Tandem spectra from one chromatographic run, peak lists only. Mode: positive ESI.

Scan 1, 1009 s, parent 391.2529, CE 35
  [149.071]=14
  [278.954]=5
  [332.180]=100

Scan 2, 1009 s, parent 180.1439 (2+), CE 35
  [59.186]=4
  [72.196]=4
  [114.142]=100
  [115.186]=4
  [120.105]=9
  [216.224]=6
  [218.172]=31
  [246.169]=49
  [247.255]=4
  [286.263]=11
  [300.230]=5

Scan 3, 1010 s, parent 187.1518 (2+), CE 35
  [58.181]=17
  [59.181]=21
  [60.170]=14
  [145.994]=8
  [157.627]=9
  [216.189]=13
  [244.300]=4
  [286.179]=100
  [287.267]=20
  [300.273]=7
  [314.216]=39
  [315.180]=13
  [316.348]=6

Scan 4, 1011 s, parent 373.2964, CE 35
  [244.208]=60
  [286.280]=12
  [314.195]=100

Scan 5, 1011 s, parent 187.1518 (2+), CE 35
  [58.170]=20
  [59.180]=21
  [60.117]=15
  [157.755]=16
  [216.189]=16
  [244.222]=6
  [286.213]=100
  [287.222]=20
  [300.195]=9
  [314.238]=42
  [315.243]=15
  [316.275]=7

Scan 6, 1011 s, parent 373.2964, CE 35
  [244.210]=58
  [245.240]=8
  [286.285]=11
  [314.228]=100
  [315.230]=17

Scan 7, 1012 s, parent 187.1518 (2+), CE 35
  [58.157]=18
  [59.152]=19
  [60.140]=12
  [157.833]=11
  [201.194]=6
  [216.228]=14
  [244.215]=5
  [286.204]=100
  [287.148]=22
  [300.317]=6
  [314.296]=38
  [315.235]=7
  [316.227]=4

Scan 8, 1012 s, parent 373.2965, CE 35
  [244.178]=58
  [286.249]=11
  [314.221]=100

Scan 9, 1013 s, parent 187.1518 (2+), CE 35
  [58.130]=17
  [59.171]=22
  [60.215]=16
  [157.698]=10
  [216.122]=13
  [286.176]=100
  [287.208]=19
  [300.271]=9
  [314.266]=42
  [315.193]=10
  [316.304]=4

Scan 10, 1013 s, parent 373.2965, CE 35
  [244.248]=62
  [245.199]=16
  [286.284]=11
  [287.287]=4
  [314.232]=100
  [315.233]=36

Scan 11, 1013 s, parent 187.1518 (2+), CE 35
  [58.194]=20
  [59.193]=22
  [60.196]=15
  [157.797]=13
  [216.190]=14
  [217.239]=5
  [244.290]=4
  [286.214]=100
  [287.264]=44
  [288.319]=5
  [300.235]=8
  [314.244]=38
  [315.197]=24
  [316.270]=8

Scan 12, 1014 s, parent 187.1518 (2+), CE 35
  [58.152]=22
  [59.144]=21
  [60.215]=16
  [157.749]=8
  [216.268]=13
  [217.195]=5
  [218.143]=5
  [244.156]=5
  [286.219]=100
  [287.272]=21
  [300.236]=11
  [314.251]=43
  [315.217]=12
  [316.321]=6

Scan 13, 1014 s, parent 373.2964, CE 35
  [244.188]=57
  [286.326]=11
  [314.181]=100

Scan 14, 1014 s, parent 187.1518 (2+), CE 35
  [58.119]=16
  [59.199]=20
  [60.207]=14
  [157.799]=10
  [216.207]=12
  [244.160]=5
  [286.190]=100
  [287.197]=26
  [300.284]=9
  [314.216]=38
  [315.244]=17
  [316.323]=7

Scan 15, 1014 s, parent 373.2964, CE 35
  [244.267]=61
  [245.214]=7
  [286.330]=11
  [314.191]=100
  [315.244]=16

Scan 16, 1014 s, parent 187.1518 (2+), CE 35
  [58.183]=30
  [59.179]=33
  [60.162]=24
  [157.950]=17
  [216.160]=15
  [217.152]=12
  [286.205]=92
  [287.236]=100
  [288.236]=11
  [301.289]=8
  [314.249]=34
  [315.236]=46
  [316.261]=12
  [317.277]=6

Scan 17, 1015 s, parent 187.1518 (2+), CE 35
  [58.183]=20
  [59.146]=17
  [60.168]=14
  [157.731]=9
  [216.304]=15
  [286.227]=100
  [287.297]=18
  [300.218]=6
  [314.218]=38
  [315.232]=12
  [316.248]=5

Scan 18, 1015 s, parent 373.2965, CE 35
  [244.174]=60
  [286.249]=11
  [314.204]=100

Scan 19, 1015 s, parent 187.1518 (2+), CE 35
  [58.176]=17
  [59.150]=17
  [60.188]=15
  [157.717]=10
  [216.182]=15
  [286.162]=100
  [287.180]=17
  [300.160]=6
  [314.238]=33
  [315.201]=12

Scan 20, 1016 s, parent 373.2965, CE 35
  [244.271]=65
  [245.210]=11
  [286.255]=13
  [314.177]=100
  [315.233]=29

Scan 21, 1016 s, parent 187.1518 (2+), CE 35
  [58.187]=24
  [59.154]=25
  [60.210]=19
  [157.919]=15
  [216.248]=15
  [217.129]=6
  [244.166]=5
  [286.201]=100
  [287.208]=66
  [288.221]=8
  [300.200]=8
  [314.173]=35
  [315.280]=33
  [316.305]=10

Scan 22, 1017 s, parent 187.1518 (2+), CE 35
  [58.166]=20
  [59.227]=18
  [60.178]=13
  [157.636]=12
  [216.246]=14
  [218.270]=5
  [244.203]=5
  [286.220]=100
  [287.227]=19
  [300.247]=9
  [314.292]=35
  [315.240]=9
  [316.367]=5

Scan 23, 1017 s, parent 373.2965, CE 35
  [244.222]=59
  [286.308]=11
  [314.236]=100

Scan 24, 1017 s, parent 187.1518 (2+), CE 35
  [58.185]=20
  [59.150]=20
  [60.165]=13
  [157.706]=13
  [216.199]=14
  [286.238]=100
  [287.286]=19
  [300.196]=10
  [314.245]=36
  [315.280]=16
  [316.305]=7

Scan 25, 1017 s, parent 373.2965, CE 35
  [244.189]=60
  [245.234]=6
  [286.289]=12
  [314.242]=100
  [315.195]=12

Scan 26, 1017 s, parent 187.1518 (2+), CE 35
  [58.168]=24
  [59.170]=27
  [60.181]=21
  [157.924]=18
  [216.157]=16
  [217.234]=9
  [286.224]=100
  [287.209]=77
  [288.270]=9
  [300.204]=8
  [301.282]=8
  [314.196]=41
  [315.260]=41
  [316.246]=11

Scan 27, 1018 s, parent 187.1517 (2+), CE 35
  [58.106]=18
  [59.181]=20
  [60.189]=11
  [157.813]=11
  [216.202]=11
  [244.206]=6
  [286.172]=100
  [287.241]=22
  [300.261]=8
  [314.227]=40
  [315.282]=10

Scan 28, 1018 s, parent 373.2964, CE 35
  [244.168]=60
  [286.259]=11
  [314.244]=100

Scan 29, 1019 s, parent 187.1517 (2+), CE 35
  [58.148]=19
  [59.177]=19
  [60.245]=14
  [157.648]=11
  [216.159]=13
  [286.201]=100
  [287.246]=16
  [300.279]=8
  [314.247]=40
  [315.232]=13

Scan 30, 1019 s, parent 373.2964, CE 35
  [244.235]=57
  [245.261]=10
  [286.285]=10
  [314.279]=100
  [315.270]=19

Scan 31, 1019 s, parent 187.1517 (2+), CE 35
  [58.182]=26
  [59.155]=33
  [60.194]=22
  [157.966]=17
  [216.162]=16
  [217.225]=11
  [286.263]=78
  [287.224]=100
  [288.230]=13
  [300.203]=7
  [301.279]=9
  [314.242]=26
  [315.296]=49
  [316.201]=11

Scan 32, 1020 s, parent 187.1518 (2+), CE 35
  [58.101]=20
  [59.172]=18
  [60.162]=18
  [157.685]=9
  [158.481]=4
  [201.289]=4
  [216.295]=15
  [244.239]=4
  [286.172]=100
  [287.273]=20
  [300.225]=10
  [314.230]=49
  [315.283]=11
  [316.250]=9

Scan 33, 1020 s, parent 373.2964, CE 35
  [244.187]=56
  [286.240]=11
  [314.207]=100

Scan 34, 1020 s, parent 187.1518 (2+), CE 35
  [58.169]=17
  [59.167]=17
  [60.198]=12
  [157.780]=10
  [201.140]=4
  [216.169]=14
  [244.152]=4
  [286.227]=100
  [287.211]=17
  [300.207]=9
  [314.225]=39
  [315.229]=11

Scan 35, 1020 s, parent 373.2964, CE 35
  [244.243]=59
  [245.164]=10
  [286.286]=11
  [314.213]=100
  [315.244]=19

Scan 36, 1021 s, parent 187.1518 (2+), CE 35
  [58.162]=21
  [59.179]=22
  [60.191]=16
  [157.826]=13
  [216.192]=16
  [217.194]=4
  [286.257]=100
  [287.235]=42
  [288.232]=5
  [300.221]=8
  [301.258]=4
  [314.219]=36
  [315.248]=23
  [316.176]=9

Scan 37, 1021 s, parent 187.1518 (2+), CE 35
  [58.156]=18
  [59.173]=19
  [60.171]=13
  [157.752]=13
  [201.195]=4
  [216.173]=15
  [244.182]=6
  [286.214]=100
  [287.250]=18
  [300.226]=7
  [314.240]=38
  [315.259]=11
  [316.191]=5

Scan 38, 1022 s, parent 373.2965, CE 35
  [244.210]=58
  [286.236]=11
  [314.244]=100

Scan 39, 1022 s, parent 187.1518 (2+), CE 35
  [58.176]=18
  [59.169]=17
  [60.172]=13
  [157.809]=11
  [216.192]=15
  [286.236]=100
  [287.201]=17
  [300.270]=9
  [314.257]=38
  [315.318]=13
  [316.298]=5

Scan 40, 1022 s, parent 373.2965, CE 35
  [244.229]=56
  [245.181]=6
  [286.309]=10
  [314.234]=100
  [315.217]=13

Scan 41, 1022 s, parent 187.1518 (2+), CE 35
  [58.159]=22
  [59.190]=25
  [60.164]=18
  [157.869]=15
  [216.153]=16
  [217.213]=7
  [244.102]=5
  [286.233]=100
  [287.223]=56
  [288.266]=6
  [300.235]=8
  [314.237]=41
  [315.268]=30
  [316.239]=8

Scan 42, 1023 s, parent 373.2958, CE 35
  [244.212]=60
  [245.209]=8
  [286.309]=10
  [314.229]=100
  [315.229]=19

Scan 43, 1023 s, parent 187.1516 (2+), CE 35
  [58.173]=17
  [59.194]=20
  [60.183]=12
  [157.693]=9
  [216.153]=13
  [244.232]=4
  [272.301]=5
  [286.209]=100
  [287.215]=13
  [300.296]=7
  [314.241]=36
  [315.179]=9
  [316.224]=4

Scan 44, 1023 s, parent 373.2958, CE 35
  [244.195]=56
  [245.159]=9
  [286.332]=11
  [314.228]=100
  [315.197]=21

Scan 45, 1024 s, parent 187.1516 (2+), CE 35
  [58.168]=19
  [59.186]=20
  [60.199]=14
  [157.640]=8
  [216.123]=13
  [244.131]=5
  [272.234]=10
  [286.202]=100
  [287.293]=19
  [300.220]=7
  [314.290]=39
  [315.254]=12
  [316.229]=5

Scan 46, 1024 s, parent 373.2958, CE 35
  [244.177]=14
  [245.220]=48
  [246.162]=35
  [287.351]=5
  [316.240]=100

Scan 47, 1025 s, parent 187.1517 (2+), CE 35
  [58.173]=26
  [59.123]=28
  [60.172]=14
  [146.078]=8
  [157.805]=11
  [216.209]=12
  [272.213]=57
  [273.233]=11
  [286.221]=100
  [287.200]=22
  [300.190]=9
  [314.206]=36
  [315.272]=13
  [316.313]=7

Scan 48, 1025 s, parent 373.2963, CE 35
  [244.224]=38
  [286.260]=9
  [314.223]=100

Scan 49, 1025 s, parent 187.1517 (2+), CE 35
  [58.185]=31
  [59.163]=32
  [60.186]=15
  [146.022]=9
  [157.763]=11
  [216.229]=16
  [272.168]=100
  [273.198]=16
  [286.194]=96
  [287.286]=18
  [300.217]=8
  [314.253]=41
  [315.263]=13
  [316.328]=8

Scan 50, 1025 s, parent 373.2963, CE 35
  [244.211]=32
  [245.259]=5
  [286.261]=7
  [314.268]=100
  [315.266]=17

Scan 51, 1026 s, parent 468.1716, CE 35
  [202.223]=7
  [220.113]=100
  [450.092]=5

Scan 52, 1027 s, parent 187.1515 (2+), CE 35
  [58.151]=16
  [59.154]=15
  [60.170]=4
  [216.183]=6
  [272.214]=100
  [273.199]=19
  [286.214]=17
  [287.205]=4
  [314.232]=7

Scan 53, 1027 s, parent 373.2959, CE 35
  [244.248]=10
  [286.232]=4
  [314.271]=100

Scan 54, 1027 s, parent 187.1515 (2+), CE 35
  [58.157]=14
  [59.175]=14
  [216.156]=5
  [272.211]=100
  [273.224]=17
  [286.160]=13
  [314.223]=7

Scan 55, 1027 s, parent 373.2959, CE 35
  [244.207]=8
  [314.283]=100
  [315.253]=22

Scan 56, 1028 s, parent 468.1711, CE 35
  [184.123]=5
  [202.138]=8
  [220.126]=100
  [450.040]=6

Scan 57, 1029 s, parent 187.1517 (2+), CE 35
  [58.150]=14
  [59.175]=13
  [272.194]=100
  [273.167]=19
  [286.186]=5

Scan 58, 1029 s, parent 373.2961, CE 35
  [314.240]=100

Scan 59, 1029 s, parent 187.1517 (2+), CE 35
  [58.163]=14
  [59.185]=12
  [272.214]=100
  [273.144]=18

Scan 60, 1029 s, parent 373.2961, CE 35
  [314.220]=100
  [315.251]=14

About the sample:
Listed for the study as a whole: Physcomitrium patens, blank sample
MS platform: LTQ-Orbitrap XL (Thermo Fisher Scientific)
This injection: strain: Gransden; treatment: 18O treatment; organism: Physcomitrium patens
Project: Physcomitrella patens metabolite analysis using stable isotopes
